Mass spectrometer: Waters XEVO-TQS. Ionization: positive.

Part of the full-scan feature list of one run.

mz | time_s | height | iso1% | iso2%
334.455 | 912 | 1.1e7 | - | -
334.519 | 912 | 9.4e6 | - | -
117.979 | 912 | 8.3e6 | - | -
267.951 | 912 | 6.7e6 | - | -
178.851 | 912 | 6.4e6 | - | -
117.659 | 912 | 5.9e6 | - | -
178.787 | 912 | 5.6e6 | - | -
334.583 | 912 | 5.5e6 | - | -
362.235 | 912 | 5.3e6 | - | -
360.123 | 915 | 1.3e8 | - | -
360.315 | 915 | 1.2e8 | - | -
360.251 | 915 | 1.2e8 | - | -
359.995 | 915 | 1.2e8 | - | -
360.187 | 915 | 1.2e8 | - | -
360.059 | 915 | 1.2e8 | - | -
360.379 | 915 | 1.2e8 | - | -
359.931 | 915 | 1.2e8 | - | -
360.443 | 915 | 1.0e8 | - | -
359.867 | 915 | 9.8e7 | - | -
359.803 | 915 | 9.0e7 | - | -
360.507 | 915 | 8.0e7 | - | -
359.739 | 915 | 6.3e7 | - | -
360.571 | 915 | 5.7e7 | - | -
361.211 | 915 | 3.8e7 | - | -
360.635 | 915 | 3.6e7 | - | -
360.955 | 915 | 3.5e7 | - | -
361.083 | 915 | 3.5e7 | - | -
361.019 | 915 | 3.4e7 | - | -
361.339 | 915 | 3.4e7 | - | -
361.147 | 915 | 3.3e7 | - | -
360.891 | 915 | 3.1e7 | - | -
361.403 | 915 | 3.1e7 | - | -
361.275 | 915 | 3.0e7 | - | -
360.763 | 915 | 2.9e7 | - | -
361.467 | 915 | 2.9e7 | - | -
360.827 | 915 | 2.8e7 | - | -
360.699 | 915 | 2.6e7 | - | -
359.675 | 915 | 2.5e7 | - | -
361.531 | 915 | 2.2e7 | - | -
361.595 | 915 | 1.4e7 | - | -
361.915 | 915 | 7.6e6 | - | -
361.723 | 915 | 6.3e6 | - | -
179.171 | 915 | 6.1e6 | - | -
361.659 | 915 | 6.1e6 | - | -
362.107 | 915 | 6.0e6 | - | -
362.043 | 915 | 5.7e6 | - | -
362.171 | 915 | 5.7e6 | - | -
362.299 | 915 | 5.7e6 | - | -
179.107 | 915 | 5.6e6 | - | -
361.787 | 915 | 5.5e6 | - | -
361.979 | 915 | 5.0e6 | - | -
118.171 | 919 | 1.1e7 | - | -
117.851 | 919 | 9.5e6 | - | -
118.235 | 919 | 9.2e6 | - | -
117.915 | 919 | 9.0e6 | - | -
178.979 | 919 | 5.7e6 | - | -
117.595 | 919 | 5.0e6 | - | -
721.065 | 923 | 1.5e7 | - | -
721.193 | 923 | 1.4e7 | - | -
721.129 | 923 | 1.3e7 | - | -
721.321 | 923 | 1.3e7 | - | -
721.385 | 923 | 1.2e7 | - | -
721.257 | 923 | 1.1e7 | - | -
720.937 | 923 | 1.1e7 | - | -
720.809 | 923 | 1.0e7 | - | -
721.001 | 923 | 1.0e7 | - | -
118.043 | 923 | 9.8e6 | - | -
721.449 | 923 | 9.0e6 | - | -
118.107 | 923 | 8.7e6 | - | -
720.873 | 923 | 8.3e6 | - | -
721.513 | 923 | 8.3e6 | - | -
721.961 | 923 | 7.2e6 | - | -
722.346 | 923 | 7.2e6 | - | -
721.898 | 923 | 7.1e6 | - | -
117.723 | 923 | 6.9e6 | - | -
721.577 | 923 | 6.8e6 | - | -
458.503 | 923 | 6.8e6 | - | -
722.217 | 923 | 6.8e6 | - | -
182.308 | 923 | 6.7e6 | - | -
722.154 | 923 | 6.7e6 | - | -
721.833 | 923 | 6.6e6 | - | -
458.311 | 923 | 6.5e6 | - | -
178.915 | 923 | 6.4e6 | - | -
721.641 | 923 | 6.2e6 | - | -
458.375 | 923 | 6.2e6 | - | -
458.247 | 923 | 6.1e6 | - | -
721.705 | 923 | 6.0e6 | - | -
118.299 | 923 | 5.9e6 | - | -
722.282 | 923 | 5.8e6 | - | -
722.410 | 923 | 5.7e6 | - | -
181.988 | 923 | 5.6e6 | - | -
458.119 | 923 | 5.5e6 | - | -
457.991 | 923 | 5.4e6 | - | -
663.202 | 923 | 5.2e6 | - | -
458.439 | 923 | 5.1e6 | - | -
458.183 | 923 | 5.1e6 | - | -
458.055 | 923 | 5.0e6 | - | -
179.043 | 926 | 6.0e6 | - | -
486.219 | 926 | 5.0e6 | - | -
514.447 | 929 | 6.2e6 | - | -
